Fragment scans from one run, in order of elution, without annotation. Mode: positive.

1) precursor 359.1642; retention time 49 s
91.0549:11 119.0494:12 136.0751:100 137.0788:10 158.0911:6 175.1179:9 245.1232:9 247.1084:5 262.1495:7 265.1182:11

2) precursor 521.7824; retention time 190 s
120.0798:10 124.0871:37 136.0753:100 137.0794:11 183.1486:10 209.1035:13 232.1362:17 233.1280:11 246.1342:34 281.1230:16 317.1892:23 338.1449:14 451.2303:13 479.2233:13

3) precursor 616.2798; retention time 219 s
120.0800:45 136.0744:60 159.0922:31 193.0966:100 201.1225:16 215.1404:22 221.0919:24 229.1549:19 235.1070:22 255.1465:22 272.1724:47 336.1179:24 540.0101:16 563.2916:48

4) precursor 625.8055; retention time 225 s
477.9901:5 540.0067:10 541.0065:9 622.0277:55 623.0312:100 624.0338:17

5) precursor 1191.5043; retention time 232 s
337.2527:9 462.2674:100 463.2700:28 464.2670:8 480.2776:69 481.2799:21 498.2878:58 499.2914:18 516.2993:14 1013.5793:13 1014.5830:7 1031.5901:11 1032.5942:7 1111.5492:7

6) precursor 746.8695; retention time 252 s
86.0986:15 120.0794:21 159.0936:8 180.0992:13 203.1028:100 213.1584:8 227.1729:16 277.1165:8 303.1689:9 317.1687:11 365.1498:9 366.1548:10 417.2114:11 744.4214:16

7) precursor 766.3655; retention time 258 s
180.1012:91 181.1050:10 303.1700:100 304.1723:20 327.1165:4 339.1184:55 340.1226:12 464.2008:19 465.2095:5 466.2183:5

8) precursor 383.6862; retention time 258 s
124.0784:11 129.0673:5 138.0893:6 157.1011:6 180.1010:100 181.1028:7 229.0606:15 231.0785:7 247.0708:17 265.0818:19 275.1010:6 321.1074:16 339.1188:58 340.1236:7

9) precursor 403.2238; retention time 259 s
86.0972:9 124.0755:6 176.1062:11 180.1020:34 183.1192:5 200.1041:7 209.1333:9 218.1175:20 235.1213:12 236.1279:66 237.1302:11 278.1379:100 279.1406:10 331.2082:15

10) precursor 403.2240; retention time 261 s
124.0762:4 176.1070:18 180.1010:32 192.1001:8 200.1041:12 218.1164:35 235.1196:20 236.1266:68 237.1298:13 260.1267:8 278.1382:100 279.1421:18 298.2385:8

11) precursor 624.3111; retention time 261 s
477.9883:4 540.0059:12 558.0184:4 622.0287:100

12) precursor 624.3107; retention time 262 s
540.0060:10 622.0287:100

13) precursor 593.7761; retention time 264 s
120.0801:34 132.1014:5 173.1280:26 174.1310:5 201.1196:9 279.1686:9 343.1650:13 362.1011:8 462.2706:6 554.2459:15 555.2503:6 572.2555:100 573.2585:31 574.2528:7

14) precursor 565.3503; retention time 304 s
85.0265:15 126.0220:31 315.2512:26 439.3512:17 440.3332:57 487.2712:19 562.3470:15 563.3246:48 565.3537:100

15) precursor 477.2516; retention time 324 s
145.1042:6 149.0941:25 189.1274:10 209.1299:9 215.1786:7 319.2427:18 337.2497:24 413.2343:9 428.2933:20 431.2476:34 432.2528:11 449.2575:100 450.2604:29 467.2657:12

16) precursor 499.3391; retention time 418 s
415.2493:6 433.2643:10 451.2721:16 497.3401:5 499.3398:100

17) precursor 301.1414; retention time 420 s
88.0374:7 118.9213:13 135.1176:6 136.9303:92 149.1328:4 154.9416:100 172.9528:68 190.9622:38 192.9552:15 210.9677:30 228.9790:39 231.9904:5 246.9873:30

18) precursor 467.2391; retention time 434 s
285.1748:8 294.3158:100 295.3237:18 303.1809:13 312.3248:15 313.3291:5 329.2014:5 339.2188:6 392.2937:6 448.3172:9 467.2381:10

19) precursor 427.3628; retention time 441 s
146.0590:8 160.0752:25 165.0904:100 166.0943:11 172.0734:6 186.0936:9 200.1055:6 311.2946:10 339.2205:6 398.3399:35 399.3474:6 410.3416:87 411.3444:35 412.3488:6

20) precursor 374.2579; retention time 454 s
95.0849:10 109.1041:6 112.0288:17 131.0013:39 149.0115:46 167.0222:21 197.1184:5 206.1245:9 223.0494:12 263.2352:11 319.1950:22 337.2047:100 338.2055:17 355.2152:15

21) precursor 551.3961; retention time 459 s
131.0011:13 149.0116:19 167.0218:9 197.1190:32 206.1244:29 243.1427:17 263.2369:9 319.1933:14 337.2052:69 338.2074:11 355.2156:8 374.2582:100 374.7593:48 375.2612:12

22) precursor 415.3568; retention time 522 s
151.0743:100 152.0787:11 177.0913:7 191.1056:15 205.1235:6

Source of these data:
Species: Mus musculus
Acquired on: impact
Preparation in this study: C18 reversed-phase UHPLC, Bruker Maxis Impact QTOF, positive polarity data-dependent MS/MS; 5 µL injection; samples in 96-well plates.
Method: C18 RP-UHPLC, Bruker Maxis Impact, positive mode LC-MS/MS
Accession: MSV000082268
